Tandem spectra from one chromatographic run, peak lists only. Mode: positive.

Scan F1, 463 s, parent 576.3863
> 123.0486   24
> 233.0793   31
> 233.1242   24
> 319.2007   33
> 321.1728   29
> 415.2601   24
> 449.3294   24
> 489.3981   29
> 503.3486   23
> 507.3629   51
> 515.8455   26
> 573.3769   90
> 574.3810   77
> 576.3868   1000

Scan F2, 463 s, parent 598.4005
> 159.1364   57
> 183.1238   54
> 213.9693   60
> 271.1703   56
> 284.1449   51
> 293.2603   53
> 299.1591   51
> 327.2648   52
> 410.3550   52
> 507.3673   58
> 533.3852   55
> 595.4286   123
> 596.3939   80
> 598.3969   1000

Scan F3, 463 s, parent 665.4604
> 211.1009   72
> 229.1684   53
> 307.1939   62
> 353.2264   67
> 409.2202   177
> 410.2235   58
> 455.3781   93
> 477.3513   68
> 505.3479   127
> 506.3763   84
> 661.4617   51
> 662.4544   63
> 663.4741   312
> 665.4592   1000

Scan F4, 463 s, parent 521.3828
> 127.1093   65
> 193.1215   53
> 209.1131   158
> 257.2472   65
> 264.1306   58
> 265.1415   88
> 294.0680   52
> 313.2683   74
> 314.2805   56
> 385.2220   62
> 473.2786   59
> 511.1142   64
> 519.3738   187
> 521.3820   1000

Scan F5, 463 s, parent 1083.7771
> 211.0974   34
> 226.9539   69
> 433.2064   35
> 552.4061   36
> 557.3854   45
> 573.4251   34
> 589.4327   39
> 607.4377   44
> 637.4400   42
> 663.4706   38
> 679.4386   34
> 817.4709   34
> 1081.8003   39
> 1083.7766   1000

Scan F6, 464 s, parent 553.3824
> 109.0993   9
> 177.1253   7
> 211.0936   20
> 211.1308   8
> 232.1284   8
> 245.1376   11
> 267.1176   9
> 341.3035   14
> 505.3307   7
> 543.0577   9
> 550.6452   7
> 550.7234   15
> 551.3923   283
> 553.3824   1000

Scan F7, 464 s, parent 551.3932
> 94.0257   149
> 109.0681   144
> 123.0793   269
> 199.0942   146
> 241.0685   133
> 243.0671   136
> 252.1250   146
> 349.3005   144
> 363.2736   230
> 369.2527   133
> 413.2962   133
> 500.9640   149
> 549.3817   512
> 551.3914   1000

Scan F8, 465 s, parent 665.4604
> 149.1051   209
> 273.1448   128
> 277.1407   169
> 336.1808   145
> 349.2002   130
> 351.1711   212
> 351.2216   389
> 407.2225   152
> 410.2271   190
> 447.2994   130
> 505.3461   299
> 647.4286   135
> 661.4646   167
> 663.4788   1000

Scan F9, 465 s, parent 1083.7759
> 177.1323   14
> 265.9755   20
> 344.1317   14
> 352.9035   14
> 560.3244   14
> 578.4303   14
> 579.3700   19
> 590.4322   14
> 631.4183   18
> 796.2043   14
> 1079.6716   15
> 1080.7710   15
> 1081.7368   18
> 1083.7733   1000

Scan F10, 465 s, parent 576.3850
> 136.1235   79
> 163.0735   91
> 226.9511   79
> 275.1557   81
> 277.1722   80
> 289.1110   98
> 317.1737   282
> 321.1670   111
> 337.1099   111
> 403.2679   96
> 573.4016   323
> 574.3885   86
> 574.3977   115
> 576.3899   1000

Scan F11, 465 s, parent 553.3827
> 124.0851   6
> 130.0063   5
> 207.1037   9
> 334.9678   5
> 467.3185   6
> 477.3488   5
> 544.4766   6
> 550.3823   12
> 550.4585   7
> 550.6260   8
> 550.7011   6
> 551.0340   9
> 551.3885   35
> 553.3823   1000

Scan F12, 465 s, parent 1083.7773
> 191.1120   20
> 207.1023   21
> 213.1960   21
> 255.0795   21
> 279.0857   19
> 301.2100   19
> 426.2642   20
> 562.4116   19
> 569.4031   19
> 646.4778   20
> 650.2957   19
> 901.5791   19
> 1080.6608   19
> 1083.7760   1000

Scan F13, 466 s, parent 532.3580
> 173.0932   27
> 175.0740   27
> 177.1006   29
> 205.1581   34
> 251.1284   62
> 264.1400   26
> 277.1451   35
> 341.2972   33
> 478.3573   32
> 480.0201   33
> 491.3431   31
> 495.3011   28
> 517.3423   51
> 532.3583   1000

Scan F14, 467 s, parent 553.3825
> 101.0754   8
> 209.1239   18
> 222.1584   9
> 229.8107   9
> 294.1667   8
> 340.1705   8
> 515.9536   9
> 533.3908   11
> 548.2744   9
> 550.3701   13
> 550.4016   10
> 551.3146   10
> 551.3928   31
> 553.3836   1000

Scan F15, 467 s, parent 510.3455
> 119.0873   39
> 255.1085   37
> 255.2131   39
> 269.1388   38
> 415.2801   45
> 441.3352   44
> 443.3092   45
> 467.3451   94
> 468.3503   54
> 469.3555   69
> 507.3602   82
> 508.3564   48
> 508.3690   50
> 510.3458   1000

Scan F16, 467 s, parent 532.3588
> 204.1455   50
> 223.0960   59
> 251.1265   67
> 277.1380   65
> 279.1553   51
> 377.8034   56
> 423.2604   74
> 429.3491   53
> 467.9207   58
> 489.3305   62
> 493.9127   53
> 495.3023   102
> 529.3921   51
> 532.3595   1000

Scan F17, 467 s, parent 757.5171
> 105.0684   48
> 129.9883   42
> 293.1658   73
> 309.0497   45
> 328.3014   53
> 364.2525   43
> 365.1366   373
> 366.1411   86
> 367.1472   53
> 691.4694   47
> 753.5988   45
> 754.5430   97
> 755.5189   105
> 757.5172   1000

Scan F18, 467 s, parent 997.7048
> 125.0982   59
> 158.9616   73
> 195.1022   83
> 233.1158   83
> 280.1699   52
> 491.3696   59
> 531.3498   75
> 533.3940   132
> 534.3805   59
> 536.3504   61
> 937.6586   58
> 979.1666   53
> 994.7183   86
> 997.7002   1000

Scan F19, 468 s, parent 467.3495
> 109.0993   118
> 137.0601   163
> 143.0846   180
> 194.1229   124
> 225.8846   121
> 293.2737   124
> 392.1842   101
> 398.0658   107
> 401.2785   113
> 411.1201   127
> 423.3148   99
> 423.3500   115
> 449.3542   104
> 467.3484   1000

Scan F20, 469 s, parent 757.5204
> 115.0522   32
> 159.1237   27
> 289.1237   27
> 365.1320   357
> 366.1427   39
> 393.2285   29
> 413.2618   34
> 489.3548   47
> 580.5622   27
> 689.4730   29
> 754.5407   50
> 755.5178   67
> 755.5489   74
> 757.5147   1000

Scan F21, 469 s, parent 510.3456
> 101.0573   178
> 111.0814   91
> 184.8876   76
> 201.9212   83
> 251.1535   86
> 255.0922   80
> 458.3562   78
> 467.3472   576
> 468.3517   241
> 491.3672   78
> 507.3584   151
> 507.4035   80
> 508.3704   141
> 510.3454   1000

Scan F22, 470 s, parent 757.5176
> 207.0649   32
> 341.1647   34
> 365.1386   70
> 411.3743   52
> 461.3214   31
> 478.3647   71
> 503.3026   34
> 666.9517   31
> 719.4329   29
> 754.5283   58
> 755.5017   47
> 755.5200   32
> 755.5380   44
> 757.5182   1000

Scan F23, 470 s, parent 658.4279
> 143.1082   166
> 145.0646   201
> 229.1324   251
> 246.1462   235
> 256.1302   278
> 274.1458   171
> 292.1468   214
> 317.1714   206
> 405.2230   289
> 426.2719   182
> 546.3051   353
> 598.4050   235
> 655.4487   235
> 658.4343   1000

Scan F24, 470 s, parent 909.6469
> 129.9926   43
> 160.0454   31
> 184.0691   32
> 314.9818   34
> 345.2131   31
> 353.1870   44
> 373.1253   31
> 447.3351   44
> 465.2741   33
> 478.3683   42
> 572.3974   43
> 723.8826   32
> 907.6591   33
> 909.6469   1000

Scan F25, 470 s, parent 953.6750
> 233.1127   767
> 301.2097   151
> 342.2196   112
> 477.3477   303
> 489.3544   671
> 490.3558   183
> 491.3642   251
> 492.3678   129
> 949.6467   133
> 950.6675   116
> 950.7578   120
> 951.6576   191
> 951.6991   139
> 953.6721   1000

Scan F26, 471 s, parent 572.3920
> 174.1316   182
> 202.1223   570
> 220.1348   205
> 248.1272   300
> 249.1326   182
> 266.1372   296
> 267.1507   197
> 288.1203   210
> 289.1201   247
> 317.1702   287
> 400.2462   195
> 460.2628   377
> 512.3698   568
> 572.3943   1000

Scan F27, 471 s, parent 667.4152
> 138.0325   83
> 145.1063   76
> 351.2207   82
> 353.2307   101
> 409.2684   112
> 599.4261   1000
> 600.4312   387
> 601.4311   94
> 603.3893   137
> 621.4106   294
> 622.4099   83
> 663.4689   82
> 664.4813   292
> 665.4955   623

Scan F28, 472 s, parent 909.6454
> 158.9638   108
> 161.1366   84
> 321.2273   89
> 393.4057   92
> 492.7683   86
> 565.4146   97
> 650.5083   87
> 681.4897   84
> 758.5010   97
> 877.0665   102
> 905.6497   129
> 906.5882   163
> 907.5900   134
> 909.6472   1000

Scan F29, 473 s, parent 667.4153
> 163.0782   110
> 343.2314   102
> 353.2764   121
> 409.2532   195
> 438.2481   110
> 439.7688   106
> 599.4257   1000
> 600.4363   300
> 601.4288   213
> 620.4626   195
> 621.4007   330
> 622.4176   226
> 664.4766   315
> 665.4849   657

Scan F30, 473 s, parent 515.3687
> 109.1074   104
> 128.1310   135
> 147.1130   107
> 233.1154   777
> 234.1147   216
> 235.1288   109
> 261.1459   1000
> 261.1786   114
> 262.1527   379
> 329.2379   116
> 350.2928   116
> 513.3591   107
> 513.7322   116
> 515.3649   175

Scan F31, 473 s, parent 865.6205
> 119.0902   53
> 226.9516   53
> 477.3505   89
> 486.3482   76
> 551.3642   55
> 636.4642   50
> 818.5600   78
> 861.5592   50
> 862.5526   61
> 863.4943   53
> 863.5595   96
> 863.6096   70
> 864.0750   51
> 865.6176   1000

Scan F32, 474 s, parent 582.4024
> 125.0993   13
> 159.1209   16
> 231.2050   13
> 245.1159   14
> 261.1461   21
> 311.1675   21
> 329.1278   17
> 383.8600   13
> 471.4578   13
> 517.3843   14
> 579.2762   14
> 579.4183   28
> 580.4729   20
> 582.4033   1000

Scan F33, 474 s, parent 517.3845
> 120.0928   36
> 121.1028   58
> 150.0679   36
> 151.0756   43
> 201.9463   41
> 232.0009   37
> 233.1141   104
> 259.1316   38
> 261.1464   1000
> 262.1461   157
> 263.1504   54
> 513.4937   36
> 515.3658   46
> 517.3818   660

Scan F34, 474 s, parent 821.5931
> 97.1007   49
> 208.9834   44
> 228.9551   54
> 267.1504   44
> 321.2091   42
> 353.1496   41
> 483.3711   50
> 513.2864   43
> 564.3600   43
> 610.4046   65
> 817.5882   67
> 818.5344   62
> 819.5612   224
> 821.5950   1000

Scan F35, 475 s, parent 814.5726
> 123.0791   52
> 172.0037   46
> 227.1531   51
> 272.1823   45
> 391.1525   48
> 477.3465   60
> 604.2936   45
> 619.3788   45
> 811.5370   126
> 811.6121   61
> 812.5649   78
> 812.6207   56
> 812.9302   49
> 814.5718   1000

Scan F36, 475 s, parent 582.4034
> 262.1431   9
> 411.2493   6
> 478.7398   7
> 496.3590   6
> 505.3796   9
> 515.3538   9
> 517.3376   10
> 525.3359   9
> 550.5762   6
> 574.1671   6
> 579.4246   15
> 580.4372   6
> 580.8832   8
> 582.4023   1000

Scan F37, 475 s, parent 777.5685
> 97.1066   39
> 184.0753   43
> 203.0585   36
> 226.9533   66
> 283.1530   54
> 323.2404   34
> 361.2260   44
> 432.2749   47
> 517.2984   52
> 566.3605   39
> 773.5246   38
> 774.5031   54
> 775.5287   170
> 777.5695   1000

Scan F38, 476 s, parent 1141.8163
> 141.9900   28
> 177.0898   31
> 226.9540   38
> 237.1357   28
> 250.9233   28
> 362.9250   32
> 392.2330   32
> 430.9034   40
> 533.3715   34
> 616.1174   37
> 631.4434   29
> 633.4358   29
> 679.4218   30
> 1141.8196   1000

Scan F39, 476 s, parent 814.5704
> 55.0816   38
> 99.0484   40
> 226.9524   51
> 366.1521   65
> 447.2403   43
> 473.3537   41
> 503.3153   43
> 503.3541   46
> 764.8339   40
> 778.5527   42
> 812.5415   65
> 812.5788   113
> 812.6257   45
> 814.5728   1000

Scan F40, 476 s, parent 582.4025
> 579.4152   8
> 582.4023   1000

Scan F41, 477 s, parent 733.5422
> 226.9548   49
> 289.1601   29
> 305.1841   31
> 405.1859   36
> 421.2363   53
> 476.2761   34
> 645.4372   35
> 664.4364   34
> 692.4951   30
> 729.5372   51
> 730.5322   31
> 731.5062   79
> 731.5998   66
> 733.5408   1000

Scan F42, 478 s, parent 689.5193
> 291.1749   30
> 309.1304   33
> 347.2564   30
> 348.1987   30
> 361.2413   67
> 366.2519   29
> 379.2134   35
> 390.2615   31
> 417.2929   37
> 431.2110   32
> 623.4455   32
> 687.4508   78
> 687.4888   136
> 689.5170   1000

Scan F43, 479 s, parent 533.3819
> 121.1087   24
> 147.0790   24
> 153.0108   22
> 157.0988   22
> 159.0864   32
> 237.1120   31
> 275.1374   35
> 275.1605   26
> 276.1344   25
> 279.1580   31
> 344.1325   24
> 529.3926   23
> 531.3912   38
> 533.3823   1000

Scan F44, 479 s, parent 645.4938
> 315.1593   34
> 317.1689   36
> 319.1839   28
> 319.2213   27
> 347.2187   41
> 363.2145   41
> 391.2538   38
> 575.4205   31
> 577.4232   33
> 578.4193   32
> 587.4530   40
> 642.4913   27
> 643.4677   71
> 645.4925   1000

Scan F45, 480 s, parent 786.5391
> 158.9636   46
> 226.9477   61
> 243.2135   45
> 299.1883   60
> 588.5283   53
> 671.5031   60
> 715.5023   51
> 779.0182   50
> 783.2087   54
> 783.4480   50
> 783.5438   71
> 783.6131   60
> 784.5516   102
> 786.5443   1000

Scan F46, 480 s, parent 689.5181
> 195.1137   88
> 223.0952   128
> 267.1184   110
> 361.2352   205
> 362.2798   82
> 385.2381   80
> 389.2315   86
> 432.2845   88
> 686.4685   88
> 686.5287   94
> 686.8248   150
> 687.4766   250
> 687.5454   159
> 689.5107   1000

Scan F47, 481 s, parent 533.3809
> 183.2310   24
> 212.2590   23
> 219.8258   24
> 223.1264   33
> 226.9495   35
> 232.8589   28
> 249.1104   41
> 275.1793   31
> 279.1584   25
> 422.3521   30
> 445.3330   26
> 531.3727   44
> 531.3793   37
> 533.3808   1000

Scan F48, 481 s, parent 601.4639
> 115.0734   28
> 133.0919   30
> 189.1213   28
> 265.1328   35
> 345.2084   81
> 346.2045   58
> 485.3451   30
> 533.3730   63
> 534.3828   77
> 593.9415   36
> 598.4367   34
> 599.4001   39
> 599.4381   33
> 601.4633   1000

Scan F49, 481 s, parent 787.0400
> 226.9532   73
> 305.1255   54
> 355.1443   50
> 391.2589   52
> 405.2186   51
> 507.2632   53
> 577.4211   55
> 666.7975   56
> 783.5316   50
> 783.5571   57
> 783.6199   56
> 784.5773   80
> 784.6447   70
> 787.0399   1000

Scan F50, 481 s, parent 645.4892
> 183.1422   150
> 223.0908   163
> 318.2191   138
> 318.8828   138
> 391.2406   248
> 405.3106   155
> 505.3392   175
> 523.8646   173
> 559.3970   150
> 562.1375   155
> 610.3902   145
> 611.9252   153
> 643.4504   261
> 645.4847   1000

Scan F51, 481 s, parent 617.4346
> 137.1019   146
> 169.0436   158
> 173.1009   177
> 226.9547   138
> 237.1724   138
> 361.2230   221
> 478.3611   131
> 517.3810   143
> 551.3807   170
> 551.4142   175
> 582.3955   131
> 615.4202   750
> 615.4803   354
> 617.4408   1000

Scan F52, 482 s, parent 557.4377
> 107.0875   26
> 109.1136   26
> 249.0868   27
> 273.1706   27
> 283.2698   26
> 301.1416   60
> 317.1721   48
> 350.1924   30
> 491.3692   57
> 492.3703   37
> 498.3317   26
> 532.3604   28
> 555.4161   45
> 557.4358   1000

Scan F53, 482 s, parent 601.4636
> 137.1310   110
> 158.9603   145
> 179.0692   110
> 203.0158   95
> 223.1311   97
> 231.1263   103
> 277.1187   103
> 333.1608   114
> 345.2096   218
> 411.3657   106
> 533.3790   430
> 535.3958   114
> 599.4301   181
> 601.4626   1000

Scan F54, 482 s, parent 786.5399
> 226.9482   49
> 265.9604   65
> 285.0699   48
> 365.1320   60
> 533.3303   63
> 533.3760   58
> 732.5049   53
> 764.8410   56
> 783.2108   73
> 783.5153   110
> 783.5844   135
> 784.5360   98
> 784.6053   93
> 786.5410   1000

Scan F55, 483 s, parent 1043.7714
> 226.9541   200
> 288.1299   100
> 362.9289   113
> 430.9127   98
> 533.3794   1000
> 534.3875   539
> 535.3943   155
> 547.3914   115
> 551.3923   182
> 643.2952   120
> 969.6918   112
> 1040.7251   147
> 1041.6809   107
> 1043.7683   113

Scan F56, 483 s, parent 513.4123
> 119.0859   24
> 125.0948   28
> 167.1125   26
> 180.9634   24
> 234.0345   25
> 275.1856   25
> 292.8713   23
> 371.1646   24
> 372.3570   24
> 392.7507   23
> 444.3135   25
> 471.8765   30
> 510.3717   23
> 513.4115   1000

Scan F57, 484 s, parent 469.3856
> 125.9971   35
> 139.1232   43
> 164.1134   35
> 185.1280   32
> 191.1776   36
> 197.9759   32
> 232.0614   30
> 291.2368   39
> 294.1454   42
> 335.1673   32
> 419.9277   40
> 466.3680   33
> 467.3745   44
> 469.3836   1000

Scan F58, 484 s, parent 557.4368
> 174.0910   109
> 243.1659   107
> 275.1332   117
> 276.1464   131
> 279.1590   105
> 304.1722   112
> 317.2405   121
> 330.1298   124
> 469.2065   107
> 477.3578   141
> 480.3155   114
> 554.3895   107
> 555.3969   176
> 557.4417   1000

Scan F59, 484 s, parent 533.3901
> 105.0702   474
> 246.0738   432
> 249.1143   453
> 263.1256   432
> 265.1357   484
> 275.1265   569
> 276.1629   547
> 363.2466   442
> 392.1834   547
> 422.0738   621
> 503.3783   821
> 517.3760   611
> 530.3825   537
> 531.3781   1000

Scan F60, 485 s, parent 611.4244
> 109.0994   34
> 167.0899   21
> 335.2339   24
> 349.2729   28
> 357.2073   28
> 411.3648   25
> 425.3251   21
> 608.4641   27
> 608.7498   110
> 609.0903   69
> 609.4251   84
> 609.7513   22
> 609.9195   22
> 611.4264   1000

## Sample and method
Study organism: Homo sapiens
Instrument: maXis
Preparation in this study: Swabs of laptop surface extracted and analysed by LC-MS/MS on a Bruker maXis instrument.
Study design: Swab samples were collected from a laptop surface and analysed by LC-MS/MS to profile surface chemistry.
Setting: laptop surface
Material: laptop surface swab
Dataset: laptop v3
Tags: Laptop
Repository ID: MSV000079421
